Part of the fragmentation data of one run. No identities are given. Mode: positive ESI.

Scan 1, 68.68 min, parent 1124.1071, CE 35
mz <- c(606.5889, 387.3725)
intensity <- c(100, 32)

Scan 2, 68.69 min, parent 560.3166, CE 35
mz <- c(543.0455, 524.3546, 515.3360, 525.2773, 522.2676, 314.6835, 459.8986, 492.9693, 505.3719, 472.3407, 260.9469, 433.7961, 510.2609, 456.9773, 463.2200, 368.3427, 507.0350, 519.1630)
intensity <- c(100, 42, 41, 36, 32, 31, 28, 25, 24, 21, 19, 18, 17, 16, 16, 15, 13, 10)

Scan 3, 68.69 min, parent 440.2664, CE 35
mz <- c(368.3970, 399.1505, 408.1727, 420.2968, 354.0071, 358.7495, 266.8629, 353.2112, 171.2218, 423.2490, 193.0842, 393.3606, 402.2818, 130.9377, 335.1118, 274.9932, 282.1841, 215.1863)
intensity <- c(100, 81, 59, 50, 48, 43, 35, 35, 31, 31, 28, 27, 26, 24, 23, 22, 22, 22)

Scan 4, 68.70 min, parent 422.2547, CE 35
mz <- c(404.9523, 403.8907, 263.2116, 283.1636, 386.6865, 345.1329, 376.3149, 256.9921, 311.2446, 179.1137, 281.3375, 387.3661, 227.1595, 335.4046, 339.2552, 336.9118, 255.2416, 199.0806)
intensity <- c(100, 81, 42, 42, 38, 37, 36, 35, 31, 30, 27, 25, 18, 17, 14, 14, 13, 13)

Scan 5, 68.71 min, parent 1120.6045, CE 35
mz <- c(1112.6055, 878.0863, 890.1216, 1014.9390, 1106.5552, 1082.8182, 569.2107)
intensity <- c(100, 89, 73, 50, 29, 22, 10)

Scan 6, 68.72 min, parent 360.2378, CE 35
mz <- c(342.1024, 342.8266, 324.9588, 289.3172, 175.0329, 270.7977, 219.0154, 293.3496, 191.1759, 165.0542, 284.8940, 329.1364, 229.1602, 323.8321, 223.1678, 318.7087, 307.0759, 235.2253)
intensity <- c(100, 92, 61, 40, 28, 28, 24, 21, 17, 15, 13, 12, 11, 10, 9, 9, 7, 7)

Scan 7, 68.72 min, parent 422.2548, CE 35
mz <- c(404.4487, 405.2831, 386.2376, 373.0175, 279.3369, 253.0376, 337.3271, 319.2892, 355.1376, 307.0544, 311.0684, 387.0309, 295.2483, 285.1382, 161.1149, 225.1034, 413.2543, 271.1593)
intensity <- c(100, 65, 36, 32, 31, 27, 25, 20, 20, 19, 18, 18, 17, 17, 17, 16, 16, 14)

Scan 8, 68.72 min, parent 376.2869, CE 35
mz <- c(358.2115, 341.0266, 359.1953, 327.1625, 161.0877, 210.1154, 136.9432, 221.1422, 285.2460, 313.3052, 213.0135, 291.1396, 263.1706, 241.1205, 252.9876, 308.7644, 251.2140, 305.2772)
intensity <- c(100, 98, 62, 28, 18, 13, 12, 10, 10, 10, 10, 9, 8, 8, 8, 7, 7, 6)

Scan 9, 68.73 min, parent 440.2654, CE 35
mz <- c(422.1619, 262.0046, 421.2035, 411.3885, 323.0696)
intensity <- c(100, 62, 60, 21, 14)

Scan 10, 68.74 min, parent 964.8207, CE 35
mz <- c(639.3271)
intensity <- c(100)

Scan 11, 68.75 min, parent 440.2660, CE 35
mz <- c(223.2665, 253.1238, 321.0484, 399.0682, 151.1496, 338.0719, 235.2610, 412.3097, 264.3294, 409.4065, 382.1937, 210.9830, 337.2374, 185.1910, 157.9854, 421.2407, 386.9219)
intensity <- c(100, 97, 82, 81, 71, 67, 58, 58, 58, 51, 46, 36, 34, 32, 31, 29, 18)

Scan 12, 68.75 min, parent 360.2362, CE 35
mz <- c(343.0676, 342.0607, 289.1417, 325.1416, 251.2660, 210.9353, 257.0373, 219.0995, 261.1292, 227.1752, 207.2408, 235.1015, 182.9989, 283.2645, 329.2155, 217.1671, 271.1288, 152.9320)
intensity <- c(100, 84, 67, 44, 42, 35, 35, 30, 25, 24, 23, 23, 22, 22, 20, 19, 18, 18)

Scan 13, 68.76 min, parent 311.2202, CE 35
mz <- c(293.2132, 180.9689, 301.6806, 275.1991, 150.9103, 253.0978, 119.0041, 217.2439, 205.1807, 302.3719, 162.9056, 209.1658)
intensity <- c(100, 8, 7, 7, 7, 5, 5, 4, 4, 3, 3, 3)

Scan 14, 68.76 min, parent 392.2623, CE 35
mz <- c(383.3828, 289.2852, 149.0492, 153.1676, 278.8340, 374.1935, 141.0705, 167.1261, 280.0427, 163.1259, 156.0350, 325.2135, 150.8936, 331.7950, 145.1815, 177.0291, 320.1633, 149.9626)
intensity <- c(100, 80, 48, 39, 34, 31, 30, 29, 28, 26, 24, 22, 21, 21, 19, 19, 17, 17)

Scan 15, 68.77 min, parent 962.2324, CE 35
mz <- c(933.5761, 948.2431, 869.8434)
intensity <- c(100, 96, 22)

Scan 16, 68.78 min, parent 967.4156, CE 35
mz <- c(952.1951, 921.4852, 329.0896, 428.9778, 597.4841, 534.4578)
intensity <- c(100, 75, 55, 32, 17, 13)

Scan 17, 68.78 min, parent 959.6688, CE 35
mz <- c(746.9106, 361.6352)
intensity <- c(100, 37)

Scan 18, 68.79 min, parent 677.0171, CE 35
mz <- c(435.3826, 472.0302, 633.0421, 578.9858, 341.0543, 659.4630, 574.0184, 371.3928, 612.5900, 658.6177, 415.4951, 588.1717, 600.8658, 577.4409, 631.2012, 657.6735, 515.4973, 550.9797)
intensity <- c(100, 97, 90, 81, 79, 78, 55, 48, 44, 42, 38, 34, 31, 22, 19, 16, 15, 12)

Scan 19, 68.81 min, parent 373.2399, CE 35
mz <- c(355.0779, 261.2622, 279.2479, 355.7113, 243.9308, 311.2162, 265.0305, 191.0776, 188.8188, 158.9165)
intensity <- c(100, 18, 17, 15, 13, 13, 9, 9, 8, 4)

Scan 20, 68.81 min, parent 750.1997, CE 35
mz <- c(732.1912, 424.2956)
intensity <- c(100, 83)

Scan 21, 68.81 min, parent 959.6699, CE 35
mz <- c(913.5572, 369.6647, 762.9067, 923.3591)
intensity <- c(100, 73, 72, 60)

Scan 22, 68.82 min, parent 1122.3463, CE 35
mz <- c(989.9669, 890.1985, 653.8716, 836.3538, 891.1436, 946.7766, 878.3308, 991.2297, 778.1877, 766.3547)
intensity <- c(100, 28, 16, 14, 12, 11, 11, 10, 5, 4)

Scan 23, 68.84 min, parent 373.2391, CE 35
mz <- c(355.2507, 279.2627, 337.4041, 281.2438, 338.2635, 242.9898, 221.1846, 168.8866, 156.8932, 304.0800, 152.9114, 319.2469, 170.9137, 309.9115, 290.9707, 322.7553, 213.2654, 284.6839)
intensity <- c(100, 18, 16, 11, 11, 7, 5, 5, 5, 5, 4, 4, 4, 4, 3, 3, 3, 3)

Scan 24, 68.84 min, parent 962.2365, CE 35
mz <- c(864.2195)
intensity <- c(100)

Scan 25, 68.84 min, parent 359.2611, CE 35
mz <- c(341.2075, 247.3412, 323.3621, 145.2028, 332.4539, 342.3485, 250.6371)
intensity <- c(100, 11, 10, 5, 4, 4, 2)

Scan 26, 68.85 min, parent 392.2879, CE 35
mz <- c(148.8753, 343.1595, 167.0356, 374.2733, 182.8909, 238.0625, 150.1154, 357.2273, 261.1348, 197.1014, 277.8855, 260.1482, 167.8882, 383.2717, 330.0047, 199.9543, 329.0802, 322.1494)
intensity <- c(100, 65, 43, 35, 22, 21, 19, 17, 15, 14, 14, 12, 12, 12, 12, 12, 10, 9)

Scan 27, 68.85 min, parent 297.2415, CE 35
mz <- c(279.2164, 239.1171, 196.8290, 261.2634, 251.3152, 237.0790, 199.1978, 255.2687, 195.1906, 169.0612, 227.0773, 269.1880, 211.1242, 163.1602)
intensity <- c(100, 8, 7, 6, 5, 4, 4, 3, 3, 3, 3, 2, 2, 2)

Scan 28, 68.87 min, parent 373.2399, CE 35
mz <- c(355.3114, 337.2627, 211.2278, 356.1382, 244.8446, 369.3494, 338.0481, 358.2897, 311.2964, 326.8172, 281.2189, 188.8303, 289.2182)
intensity <- c(100, 38, 19, 11, 11, 9, 9, 7, 7, 6, 6, 4, 3)

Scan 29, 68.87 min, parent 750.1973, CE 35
mz <- c(674.2992, 706.0747, 421.2128, 401.1427, 731.6448, 619.1743, 527.2916, 684.4644, 665.4193, 729.0521, 365.1355, 588.3240)
intensity <- c(100, 84, 77, 50, 36, 36, 34, 28, 25, 14, 12, 11)

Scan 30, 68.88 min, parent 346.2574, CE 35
mz <- c(329.0123, 219.1235, 328.0122, 234.9164, 223.1017, 310.1144, 314.9715, 241.0304)
intensity <- c(100, 84, 77, 65, 46, 34, 25, 22)

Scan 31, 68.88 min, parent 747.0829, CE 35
mz <- c(730.9409)
intensity <- c(100)

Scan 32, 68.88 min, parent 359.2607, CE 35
mz <- c(341.3201, 322.8867, 312.7594, 253.1859, 318.0405, 204.9452, 273.2310, 324.2914, 307.7794, 303.2969, 207.0407, 247.1500, 149.0014)
intensity <- c(100, 16, 6, 6, 6, 5, 4, 4, 4, 3, 3, 2, 2)

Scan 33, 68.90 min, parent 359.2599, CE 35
mz <- c(341.2780, 265.1709, 251.1375, 313.2163, 336.2272, 246.8767, 350.7958, 214.8379, 245.1009, 323.3784, 159.0980, 267.9719, 310.0160, 299.3562, 230.9167, 211.1452, 339.9572, 296.0299)
intensity <- c(100, 13, 11, 6, 5, 5, 4, 4, 3, 3, 3, 3, 3, 3, 3, 2, 2, 2)

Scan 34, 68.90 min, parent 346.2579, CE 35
mz <- c(328.3199, 214.1539, 329.1003, 309.8131, 332.2247, 223.0666, 241.0478, 337.8251, 185.2209, 293.2943, 275.1275, 209.1273, 248.0992, 165.1978, 198.9232, 235.1093, 257.0957, 300.1138)
intensity <- c(100, 38, 36, 31, 30, 26, 26, 23, 23, 20, 18, 16, 14, 14, 13, 12, 11, 11)

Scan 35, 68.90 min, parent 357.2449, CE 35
mz <- c(339.3260, 311.2909, 336.2705, 313.2859, 321.3737, 316.1337, 185.0637, 229.0275, 245.1650, 327.2907, 173.1254)
intensity <- c(100, 9, 6, 6, 6, 4, 4, 4, 3, 3, 2)

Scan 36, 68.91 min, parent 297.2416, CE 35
mz <- c(279.2888, 261.1909, 255.1677, 221.2186, 239.1234, 269.2291, 138.9162, 227.1767, 181.0246, 175.0708)
intensity <- c(100, 15, 5, 5, 5, 4, 3, 3, 2, 2)

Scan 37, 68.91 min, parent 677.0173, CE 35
mz <- c(623.9747, 555.5244, 657.8167, 631.0183, 339.2382, 494.5009, 508.5112, 463.0859, 434.6735, 659.9124, 597.3533, 567.1326, 641.0529, 225.9614, 632.3576, 513.1906)
intensity <- c(100, 98, 96, 71, 58, 45, 43, 36, 34, 24, 23, 22, 15, 11, 9, 7)

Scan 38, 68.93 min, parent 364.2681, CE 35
mz <- c(328.7144, 346.3861, 347.2667, 345.6874, 322.8954, 321.0245, 315.1246, 250.0814, 218.9543, 140.9821, 257.0778, 179.0535, 333.0902, 176.9159, 149.0880, 223.1290, 312.7810, 207.1995)
intensity <- c(100, 46, 40, 31, 31, 20, 19, 14, 13, 13, 11, 10, 9, 6, 6, 6, 5, 5)

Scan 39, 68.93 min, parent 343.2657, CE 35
mz <- c(325.3390, 307.3247, 320.0093, 285.2395)
intensity <- c(100, 4, 3, 2)

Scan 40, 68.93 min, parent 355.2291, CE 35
mz <- c(337.2502, 313.7601, 319.3257, 261.1902, 327.3203, 156.9423, 225.1375, 185.1471, 211.1279, 195.0350, 309.0895, 223.1993, 259.2896, 227.0190)
intensity <- c(100, 50, 6, 6, 3, 3, 3, 3, 3, 2, 2, 2, 2, 2)

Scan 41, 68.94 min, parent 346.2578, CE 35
mz <- c(329.0314, 293.1935, 275.2277, 310.1743, 279.1607, 297.0972, 274.0559, 268.2310, 301.2470, 213.1314, 253.1479, 247.1443, 109.1109, 141.0637, 327.7389, 315.2757, 197.0186, 181.0960)
intensity <- c(100, 82, 64, 63, 47, 38, 30, 23, 21, 20, 19, 16, 15, 12, 10, 8, 7, 5)

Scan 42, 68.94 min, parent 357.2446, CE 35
mz <- c(339.2749, 321.3137, 263.2755, 337.4171, 167.1531, 183.1134, 242.8264, 223.0797, 137.0919)
intensity <- c(100, 8, 5, 4, 3, 3, 3, 3, 2)

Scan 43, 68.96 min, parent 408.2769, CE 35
mz <- c(391.4046, 390.4660, 225.2393, 341.3778, 371.8214, 266.8320, 220.9227, 329.0701, 337.0102, 176.0605, 237.2551, 309.0170, 355.8164, 318.1871, 323.0463, 279.2295, 285.1580, 283.1020)
intensity <- c(100, 50, 23, 23, 22, 21, 19, 16, 14, 12, 12, 12, 12, 9, 9, 9, 8, 8)

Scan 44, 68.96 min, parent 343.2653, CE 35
mz <- c(325.2399, 307.2288)
intensity <- c(100, 5)

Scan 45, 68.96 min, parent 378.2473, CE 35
mz <- c(342.9844, 361.0645, 360.1756, 207.1583, 151.0350, 183.0027, 329.0023, 135.1015, 306.0793, 177.1564, 178.8907, 369.9756, 155.1090, 267.9688, 233.2707, 169.0226, 175.0821, 193.0744)
intensity <- c(100, 98, 68, 49, 38, 28, 23, 22, 21, 21, 19, 19, 19, 19, 17, 17, 14, 14)

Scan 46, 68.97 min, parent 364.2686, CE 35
mz <- c(346.1555, 347.3323, 141.1019, 181.1642, 327.6600, 329.2932, 220.7967, 172.1892, 311.3425, 286.1715, 315.1596, 223.2633, 157.1121, 190.8908, 148.9496, 165.0534, 323.2700, 154.8253)
intensity <- c(100, 25, 25, 24, 24, 23, 20, 19, 18, 14, 14, 13, 12, 12, 11, 9, 9, 8)

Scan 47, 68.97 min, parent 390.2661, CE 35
mz <- c(341.3159, 355.2254, 373.2501, 337.2863, 179.1095, 307.3774, 327.0833, 359.0891, 319.2664, 349.1220, 204.0582, 255.7604, 325.2557, 345.8939, 344.3522, 167.1577, 160.8469)
intensity <- c(100, 56, 53, 12, 7, 7, 7, 6, 6, 4, 3, 3, 3, 3, 3, 2, 2)

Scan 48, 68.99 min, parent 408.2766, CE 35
mz <- c(390.4722, 355.1994, 210.9629, 372.8810, 335.0796, 221.1563, 313.1634, 363.8403, 224.8168, 186.9161, 227.2098, 391.2588, 318.7768, 243.1331)
intensity <- c(100, 90, 47, 35, 31, 18, 17, 16, 15, 14, 10, 8, 7, 7)

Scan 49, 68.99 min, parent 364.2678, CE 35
mz <- c(346.2358, 347.2994, 328.8822, 287.3210, 333.0688, 185.0769, 252.8919, 331.1168, 219.1469, 323.1876, 335.3793, 315.1749, 149.1252, 166.9413, 242.2636, 237.1486, 265.0031, 249.2265)
intensity <- c(100, 51, 36, 26, 24, 23, 21, 17, 16, 14, 12, 11, 10, 10, 9, 9, 8, 8)

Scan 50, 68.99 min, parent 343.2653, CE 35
mz <- c(325.3721, 307.3680, 334.3564)
intensity <- c(100, 4, 3)

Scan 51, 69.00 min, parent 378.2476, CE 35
mz <- c(360.7441, 332.0419, 364.7209, 121.0548, 336.9883, 347.2436, 342.9995, 169.2123, 139.0854, 300.9693, 250.1530, 341.0829, 127.0975)
intensity <- c(100, 38, 30, 22, 21, 19, 13, 13, 12, 12, 6, 6, 5)

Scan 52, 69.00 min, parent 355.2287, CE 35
mz <- c(337.2225, 313.8055, 319.2068, 325.8210, 295.3546, 310.9274, 301.3516, 229.0143, 261.2419, 284.8038)
intensity <- c(100, 36, 15, 4, 4, 4, 2, 2, 2, 2)

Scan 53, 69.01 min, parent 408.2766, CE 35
mz <- c(390.2308, 367.2425, 287.2710, 384.8693, 223.2853, 300.9464, 247.2738, 194.8864, 309.9249, 323.1667, 348.2540, 229.2215, 183.1656, 243.1556, 327.3322)
intensity <- c(100, 33, 19, 18, 17, 15, 13, 12, 9, 9, 6, 5, 5, 4, 2)

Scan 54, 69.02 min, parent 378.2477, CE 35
mz <- c(360.1393, 361.0540, 342.8316, 156.8790, 281.0730, 212.9402, 289.0387, 183.2346, 364.0364, 137.1082, 361.9265, 235.1685, 324.7274, 275.1117, 254.9061, 267.2110, 271.2247, 144.8640)
intensity <- c(100, 67, 57, 22, 19, 19, 19, 17, 16, 13, 12, 11, 10, 9, 9, 9, 9, 8)

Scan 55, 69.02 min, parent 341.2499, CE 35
mz <- c(323.2363, 305.2419, 299.3253, 245.2320, 147.0409)
intensity <- c(100, 6, 3, 3, 2)

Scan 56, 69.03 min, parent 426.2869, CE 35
mz <- c(367.2513, 215.1530, 385.2318, 173.9801, 312.0535, 257.3169, 383.1940)
intensity <- c(100, 53, 36, 32, 19, 19, 14)

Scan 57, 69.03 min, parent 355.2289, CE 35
mz <- c(337.2919, 313.9554, 267.2986, 252.8038, 338.4084, 185.0809)
intensity <- c(100, 54, 5, 3, 3, 3)

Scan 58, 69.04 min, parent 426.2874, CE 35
mz <- c(408.4238, 409.2129, 390.9312, 407.4057, 385.2629, 366.1027, 389.9510, 354.4298, 357.1608, 392.7525, 350.7146, 143.0864, 339.2657, 405.0768, 179.0426, 135.9663, 253.1709, 373.2686)
intensity <- c(100, 36, 32, 27, 23, 20, 19, 14, 8, 8, 8, 7, 6, 4, 4, 3, 3, 3)

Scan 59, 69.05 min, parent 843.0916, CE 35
mz <- c(731.5673, 825.7585, 668.3379)
intensity <- c(100, 68, 61)

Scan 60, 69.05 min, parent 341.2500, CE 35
mz <- c(323.3311, 247.2849, 305.3223, 295.0637, 161.1348)
intensity <- c(100, 5, 3, 2, 2)

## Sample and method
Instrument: LTQ-FT (Thermo Fisher Scientific)
Sample: blank injection
Project: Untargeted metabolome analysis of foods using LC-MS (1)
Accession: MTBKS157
